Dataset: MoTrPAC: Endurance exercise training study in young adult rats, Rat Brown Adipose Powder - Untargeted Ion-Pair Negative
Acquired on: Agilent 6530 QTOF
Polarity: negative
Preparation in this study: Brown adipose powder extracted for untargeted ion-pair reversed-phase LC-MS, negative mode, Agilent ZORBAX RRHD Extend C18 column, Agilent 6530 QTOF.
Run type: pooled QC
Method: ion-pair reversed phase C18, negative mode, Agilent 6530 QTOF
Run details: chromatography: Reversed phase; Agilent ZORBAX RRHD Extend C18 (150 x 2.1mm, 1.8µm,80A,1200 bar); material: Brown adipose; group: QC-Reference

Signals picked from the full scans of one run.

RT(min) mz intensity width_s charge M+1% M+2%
6.97 401.954 2.5e3 10 - - -
6.97 288.120 2.3e3 5 - - -
6.97 216.854 2.2e3 38 - - -
6.97 525.946 2.2e3 5 - - -
6.97 220.994 2.0e3 9 - - -
6.97 399.978 2.0e3 10 - - -
6.99 574.953 2.6e3 27 - - -
6.99 458.969 2.3e3 13 - - -
7.00 368.153 2.8e3 20 - - -
7.00 210.931 2.7e3 21 - - -
7.02 484.973 2.4e3 18 - - -
7.02 232.870 2.2e3 21 - - -
7.02 210.928 2.2e3 10 - - -
7.02 350.109 2.1e3 8 - - -
7.02 492.939 1.9e3 9 - - -
7.04 459.969 2.2e3 38 - - -
7.04 484.978 2.0e3 9 - - -
7.05 562.983 3.3e3 18 - - -
7.05 319.955 2.7e3 16 - - -
7.05 374.925 2.5e3 16 - - -
7.05 558.957 2.4e3 23 - - -
7.05 402.976 2.2e3 29 - - -
7.05 616.939 2.1e3 12 - - -
7.05 412.930 1.9e3 13 - - -
7.07 408.983 2.3e3 11 1 40 -
7.07 464.019 2.1e3 8 - - -
7.07 313.989 2.1e3 13 - - -
7.07 658.933 2.1e3 10 - - -
7.07 490.990 2.1e3 23 - - -
7.07 236.947 2.0e3 14 - - -
7.07 593.019 1.9e3 20 - - -
7.09 276.943 3.7e3 26 - - -
7.09 464.988 3.0e3 16 - - -
7.09 519.937 2.5e3 31 - - -
7.09 202.989 2.2e3 16 - - -
7.09 237.972 2.0e3 13 - - -
7.09 364.963 2.0e3 20 - - -
7.09 640.958 2.0e3 9 - - -
7.09 326.982 1.9e3 8 - - -
7.09 341.998 1.9e3 33 - - -
7.09 606.970 1.9e3 23 - - -
7.10 540.969 4.0e3 23 1 26 -
7.10 358.951 3.4e3 11 - - -
7.10 282.959 2.9e3 25 - - -
7.10 576.932 2.4e3 12 - - -
7.10 640.948 2.3e3 48 - - -
7.10 374.931 2.1e3 16 - - -
7.10 283.265 2.0e3 88 - - -
7.10 477.940 2.0e3 11 - - -
7.10 376.923 1.9e3 14 - - -
7.10 373.010 1.9e3 21 - - -
7.12 516.956 6.6e3 36 - - -
7.12 334.978 5.2e3 27 - - -
7.12 218.007 4.7e3 38 - - -
7.12 546.989 3.4e3 25 - - -
7.12 237.951 3.0e3 17 - - -
7.12 518.948 2.8e3 14 - - -
7.12 436.949 2.6e3 32 - - -
7.12 255.234 2.5e3 80 - - -
7.12 401.960 2.4e3 11 - - -
7.12 456.935 2.3e3 15 - - -
7.14 316.980 8.6e3 55 - - -
7.14 318.977 4.0e3 54 - - -
7.14 258.992 3.6e3 35 - - -
7.14 511.017 3.5e3 16 - - -
7.14 545.015 3.0e3 17 - - -
7.14 326.987 2.1e3 10 - - -
7.14 472.003 2.0e3 15 - - -
7.14 658.944 2.0e3 14 - - -
7.15 416.981 7.3e3 25 - - -
7.15 300.010 3.5e3 19 - - -
7.15 296.902 2.3e3 23 - - -
7.17 518.953 3.3e3 23 - - -
7.19 468.130 6.7e3 6 - - -
7.19 121.946 2.7e3 8 - - -
7.19 238.970 2.2e3 20 - - -
7.19 229.012 1.9e3 17 - - -
7.19 490.112 1.9e3 5 - - -
7.20 119.948 7.2e3 12 - - -
7.20 1015.638 6.2e3 5 2 93 -
7.20 698.079 6.1e3 7 1 25 49
7.20 638.023 5.0e3 7 1 36 -
7.20 782.060 4.6e3 7 1 38 -
7.20 802.034 4.3e3 6 - - -
7.20 954.615 3.8e3 4 2 69 -
7.20 673.093 3.6e3 6 - - -
7.20 1012.631 3.3e3 5 2 80 -
7.20 559.027 3.2e3 8 - - -
7.20 655.995 3.2e3 7 - - -
7.20 603.049 3.0e3 6 - - -
7.20 842.072 2.7e3 7 - - -
7.20 766.086 2.5e3 7 - - -
7.20 800.025 2.4e3 6 - - -
7.20 1024.122 2.4e3 4 - - -
7.20 730.088 2.3e3 5 - - -
7.20 826.110 2.3e3 6 - - -
7.20 965.606 2.0e3 5 - - -
7.20 778.039 2.0e3 7 - - -
7.20 816.034 1.9e3 6 - - -
7.20 647.010 1.9e3 5 - - -
7.20 619.996 1.9e3 6 - - -
7.22 576.031 6.9e3 6 1 26 36
7.22 726.041 6.5e3 7 1 24 -
7.22 601.078 5.8e3 6 2 55 -
7.22 820.091 3.0e3 7 1 42 -
7.22 352.947 2.0e3 30 - - -
7.22 808.043 1.9e3 6 - - -
7.22 962.600 1.9e3 4 - - -
7.22 882.023 1.9e3 5 - - -
7.22 804.039 1.9e3 5 - - -
7.24 133.993 2.2e3 4 - - -
7.25 192.960 2.5e3 23 - - -
7.25 510.941 2.3e3 20 - - -
7.27 392.967 5.0e3 57 - - -
7.27 628.992 3.1e3 23 - - -
7.27 492.947 2.1e3 16 - - -
7.27 158.940 1.9e3 51 - - -
7.27 458.969 1.9e3 8 - - -
7.29 483.963 3.5e3 40 - - -
7.29 408.996 2.0e3 7 - - -
7.29 438.966 2.0e3 22 - - -
7.29 386.959 1.9e3 17 - - -
7.30 425.973 6.4e3 17 - - -
7.30 237.952 5.4e3 15 - - -
7.30 383.985 5.3e3 18 - - -
7.30 301.983 5.1e3 18 - - -
7.30 343.971 4.6e3 33 - - -
7.30 465.988 3.6e3 15 - - -
7.30 525.947 2.6e3 13 - - -
7.30 583.962 1.9e3 31 - - -
7.32 222.953 4.3e3 12 - - -
7.32 376.209 1.9e3 6 - - -
7.34 322.046 5.5e3 8 - - -
7.34 225.927 4.2e3 6 - - -
7.34 319.953 2.7e3 11 - - -
7.34 510.947 2.2e3 9 - - -
7.34 589.978 2.2e3 11 - - -
7.34 346.946 2.0e3 11 - - -
7.35 501.958 3.0e3 33 - - -
7.35 179.964 2.4e3 33 - - -
7.35 407.021 2.1e3 14 - - -
7.37 507.975 4.4e3 33 - - -
7.37 428.952 2.1e3 8 - - -
7.37 601.935 2.0e3 21 - - -
7.37 225.995 1.9e3 11 - - -
7.39 474.970 5.6e3 55 - - -
7.39 319.956 3.9e3 15 - - -
7.39 401.959 2.9e3 11 - - -
7.40 598.958 5.3e3 10 - - -
7.40 628.983 2.7e3 8 - - -
7.40 456.940 2.0e3 11 - - -
7.40 543.945 1.9e3 13 - - -
7.40 410.937 1.9e3 36 - - -
7.42 434.952 5.7e3 53 1 29 -
7.42 680.961 2.9e3 18 - - -
7.42 310.203 2.4e3 57 - - -
7.42 499.988 2.4e3 33 - - -
7.42 239.948 1.9e3 33 - - -
7.43 424.001 3.2e3 8 - - -
7.43 558.953 2.8e3 8 - - -
7.43 539.000 2.8e3 34 - - -
7.43 374.932 2.4e3 14 - - -
7.43 534.922 2.2e3 32 - - -
7.43 574.964 2.1e3 8 - - -
7.43 669.005 2.1e3 16 - - -
7.43 550.964 2.0e3 30 - - -
7.43 656.961 1.9e3 23 - - -
7.45 532.994 5.4e3 14 1 30 -
7.45 173.014 4.2e3 28 - - -
7.45 508.976 3.3e3 7 - - -
7.45 604.969 3.0e3 14 - - -
7.45 614.998 3.0e3 11 - - -
7.45 497.024 2.6e3 10 - - -
7.45 329.976 2.4e3 12 - - -
7.45 417.994 2.4e3 16 - - -
7.45 394.963 2.3e3 53 - - -
7.45 493.981 2.1e3 12 - - -
7.47 450.994 5.7e3 15 - - -
7.47 368.990 3.9e3 14 - - -
7.47 526.978 3.6e3 14 - - -
7.47 476.961 3.3e3 28 - - -
7.47 201.907 2.6e3 27 - - -
7.47 544.949 2.6e3 21 - - -
7.47 478.982 2.5e3 18 - - -
7.47 453.969 2.3e3 9 - - -
7.47 518.999 2.3e3 8 - - -
7.47 402.984 2.3e3 25 - - -
7.47 535.970 2.1e3 16 - - -
7.47 133.925 1.9e3 26 - - -
7.48 409.004 7.9e3 12 1 19 -
7.48 491.005 5.0e3 15 - - -
7.48 566.968 2.1e3 10 - - -
7.48 616.947 2.0e3 10 - - -
7.50 189.009 5.8e3 7 - - -
7.50 342.997 5.0e3 7 - - -
7.50 425.000 4.8e3 9 - - -
7.50 466.989 4.3e3 6 - - -
7.50 349.014 3.9e3 5 - - -
7.50 370.992 3.6e3 7 - - -
7.50 507.000 3.1e3 8 - - -
7.50 384.985 2.5e3 8 - - -
7.50 444.976 2.3e3 10 - - -
7.50 514.955 2.2e3 17 - - -
7.50 206.981 2.1e3 4 - - -
7.50 632.968 2.0e3 10 - - -
7.50 596.956 1.9e3 16 - - -
7.50 187.952 1.9e3 5 - - -
7.52 113.023 6.5e3 6 - - -
7.52 187.982 6.4e3 6 - - -
7.52 103.004 6.4e3 5 - - -
7.52 464.991 4.4e3 20 - - -
7.52 448.992 4.4e3 5 - - -
7.52 115.997 3.9e3 7 - - -
7.52 442.971 3.8e3 25 - - -
7.52 405.002 3.1e3 8 - - -
7.52 361.012 3.1e3 6 - - -
7.52 421.003 2.5e3 12 - - -
7.52 584.970 2.5e3 16 - - -
7.52 190.995 2.2e3 8 - - -
7.52 542.969 2.2e3 10 - - -
7.53 229.013 6.6e3 10 - - -
7.53 355.001 5.7e3 7 - - -
7.53 213.002 5.1e3 5 - - -
7.53 452.996 4.7e3 6 - - -
7.53 436.999 4.6e3 10 - - -
7.53 377.006 4.3e3 5 - - -
7.53 508.980 4.1e3 9 - - -
7.53 218.988 4.1e3 8 - - -
7.53 339.007 4.1e3 6 - - -
7.53 443.012 3.8e3 10 - - -
7.53 426.981 3.6e3 7 - - -
7.53 524.977 3.6e3 13 - - -
7.53 590.981 3.2e3 9 - - -
7.53 568.972 2.8e3 4 - - -
7.53 184.978 2.7e3 7 - - -
7.53 300.984 2.5e3 16 - - -
7.53 407.977 2.4e3 5 - - -
7.53 470.968 2.3e3 9 - - -
7.53 439.976 2.2e3 10 - - -
7.53 271.011 2.1e3 5 - - -
7.53 432.998 2.1e3 5 - - -
7.53 527.968 1.9e3 7 - - -
7.53 301.008 1.9e3 16 - - -
7.53 606.978 1.9e3 13 - - -
7.55 1062.019 7.8e3 4 - - -
7.55 415.021 5.1e3 11 - - -
7.55 333.018 4.6e3 15 - - -
7.55 272.995 4.1e3 9 - - -
7.55 119.036 3.8e3 13 - - -
7.55 435.088 3.3e3 8 - - -
7.55 185.007 3.3e3 6 - - -
7.55 432.113 3.3e3 7 - - -
7.55 366.957 2.7e3 15 - - -
7.55 247.974 2.7e3 14 - - -
7.55 560.989 2.6e3 9 - - -
7.55 202.950 2.3e3 8 - - -
7.55 608.972 2.1e3 20 - - -
7.55 251.015 2.0e3 10 - - -
7.55 213.038 2.0e3 6 - - -
7.57 327.002 8.7e3 13 - - -
7.57 344.978 3.2e3 13 - - -
7.57 393.018 2.7e3 12 - - -
7.57 560.971 2.1e3 10 - - -
7.58 313.990 3.3e3 12 - - -
7.58 311.016 2.8e3 11 - - -
7.60 475.124 2.5e3 14 - - -
7.60 235.979 2.3e3 84 - - -
7.60 78.961 1.9e3 16 - - -
7.60 500.966 1.9e3 9 - - -
7.62 223.021 5.2e3 16 - - -
7.62 546.991 4.1e3 14 - - -
7.62 600.956 3.2e3 25 - - -
7.62 358.955 2.8e3 12 - - -
7.62 277.182 2.5e3 45 - - -
7.62 484.980 2.3e3 22 - - -
7.62 199.023 2.3e3 6 - - -
7.62 352.950 2.1e3 22 - - -
7.62 179.964 2.1e3 17 - - -
7.62 374.932 2.0e3 4 - - -
7.62 443.946 1.9e3 34 - - -
7.62 325.017 1.9e3 8 - - -
7.63 296.185 7.9e3 15 1 19 -
7.63 372.171 6.5e3 16 - - -
7.63 511.017 3.7e3 13 - - -
7.63 558.959 3.0e3 15 - - -
7.63 401.961 2.9e3 12 - - -
7.63 282.960 2.4e3 14 - - -
7.63 201.999 2.3e3 6 - - -
7.63 377.968 2.2e3 48 - - -
7.63 385.009 2.2e3 8 - - -
7.63 458.967 2.0e3 14 - - -
7.63 303.032 1.9e3 5 - - -
7.63 286.973 1.9e3 6 - - -
7.65 456.996 6.3e3 28 1 24 -
7.65 522.972 5.7e3 16 - - -
7.65 176.989 5.2e3 16 - - -
7.65 131.946 4.0e3 28 - - -
7.65 538.998 3.9e3 12 - - -
7.65 604.975 3.3e3 14 - - -
7.65 261.030 3.1e3 13 - - -
7.65 460.190 2.6e3 13 - - -
7.65 484.974 2.5e3 22 - - -
7.65 292.991 2.2e3 6 - - -
7.65 494.934 2.2e3 13 - - -
7.65 638.971 2.1e3 12 - - -
7.65 448.997 2.0e3 14 - - -
7.65 381.164 2.0e3 16 - - -
7.65 492.949 1.9e3 8 - - -
7.65 375.147 1.9e3 20 - - -
7.67 516.956 7.8e3 15 - - -
7.67 424.001 3.5e3 11 - - -
7.67 628.992 3.5e3 12 - - -
7.67 519.934 2.9e3 16 - - -
7.67 490.989 2.6e3 10 - - -
7.67 564.977 2.5e3 16 - - -
7.67 464.015 2.4e3 29 - - -
7.67 392.140 2.4e3 21 - - -
7.67 481.987 2.2e3 13 - - -
7.67 704.977 2.0e3 14 - - -
7.67 513.991 1.9e3 15 - - -
7.68 454.174 5.9e3 13 1 25 -
7.68 482.984 5.3e3 17 - - -
7.68 347.012 5.1e3 15 - - -
7.68 556.970 4.5e3 53 - - -
7.68 540.971 4.0e3 13 - - -
7.68 299.160 3.6e3 17 - - -
7.68 472.147 3.4e3 15 - - -
7.68 429.015 3.4e3 16 - - -
7.68 662.987 3.0e3 20 - - -
7.68 604.969 3.0e3 11 - - -
7.68 425.034 2.6e3 13 - - -
7.68 261.967 2.5e3 13 - - -
7.68 419.956 2.4e3 17 - - -
7.68 578.165 2.3e3 12 - - -
7.68 499.988 2.3e3 10 - - -
7.68 664.964 2.2e3 22 - - -
7.68 388.028 2.1e3 15 - - -
7.68 408.987 2.0e3 9 - - -
7.68 534.923 2.0e3 9 - - -
7.68 218.982 1.9e3 10 - - -
7.70 580.986 7.5e3 36 1 31 -
7.70 440.968 5.7e3 14 1 25 -
7.70 400.982 5.5e3 16 - - -
7.70 545.013 4.1e3 16 1 37 -
7.70 378.188 3.6e3 16 - - -
7.70 276.942 2.9e3 16 - - -
7.70 524.972 2.8e3 11 - - -
7.70 669.004 2.5e3 13 - - -
7.70 549.026 2.4e3 10 - - -
7.70 428.946 2.4e3 22 - - -
7.70 370.935 2.0e3 13 - - -
7.70 621.001 2.0e3 15 - - -
7.70 486.936 1.9e3 13 - - -
7.72 587.003 7.9e3 15 1 24 -
7.72 390.144 5.5e3 16 1 22 -
7.72 562.984 4.0e3 27 1 24 -
7.72 622.974 3.6e3 15 - - -
7.72 103.041 3.0e3 12 - - -
7.72 589.978 2.8e3 17 1 51 -
7.72 239.947 2.5e3 18 - - -
7.72 142.021 2.3e3 21 - - -
7.72 345.015 2.2e3 12 - - -
7.72 225.995 2.1e3 15 - - -
7.72 496.163 2.0e3 10 - - -
7.72 601.936 1.9e3 13 - - -
7.72 559.945 1.9e3 17 - - -
7.73 469.029 6.8e3 14 1 16 -
7.73 215.922 4.4e3 15 - - -
7.73 382.013 3.7e3 18 - - -
7.73 185.044 3.5e3 15 - - -
7.73 382.991 3.5e3 24 - - -
7.73 536.177 3.3e3 15 - - -
7.73 543.945 2.3e3 6 - - -
7.73 438.975 2.0e3 17 - - -
7.73 277.028 2.0e3 15 - - -
7.73 616.931 1.9e3 8 - - -
7.73 554.147 1.9e3 13 - - -
7.75 343.971 4.5e3 19 - - -
7.75 390.001 4.2e3 16 - - -
7.75 501.959 3.0e3 20 - - -
7.75 457.149 3.0e3 14 - - -
7.75 318.975 2.8e3 9 - - -
7.75 510.946 2.6e3 17 - - -
7.75 188.018 2.4e3 27 - - -
7.75 436.948 2.3e3 15 - - -
7.75 499.984 2.2e3 8 - - -
7.75 443.941 2.1e3 14 - - -
7.75 468.962 2.0e3 20 - - -
7.77 383.984 5.9e3 28 - - -
7.77 237.952 5.2e3 23 - - -
7.77 301.982 5.1e3 29 - - -
7.77 525.947 2.3e3 16 - - -
7.77 583.960 2.1e3 20 - - -
7.77 352.246 1.9e3 26 - - -
7.78 425.973 6.5e3 19 - - -
7.78 507.976 4.7e3 19 - - -
7.78 401.957 3.5e3 7 - - -
7.78 472.004 2.6e3 18 - - -
7.78 565.962 2.1e3 16 - - -
7.80 222.952 5.7e3 48 - - -
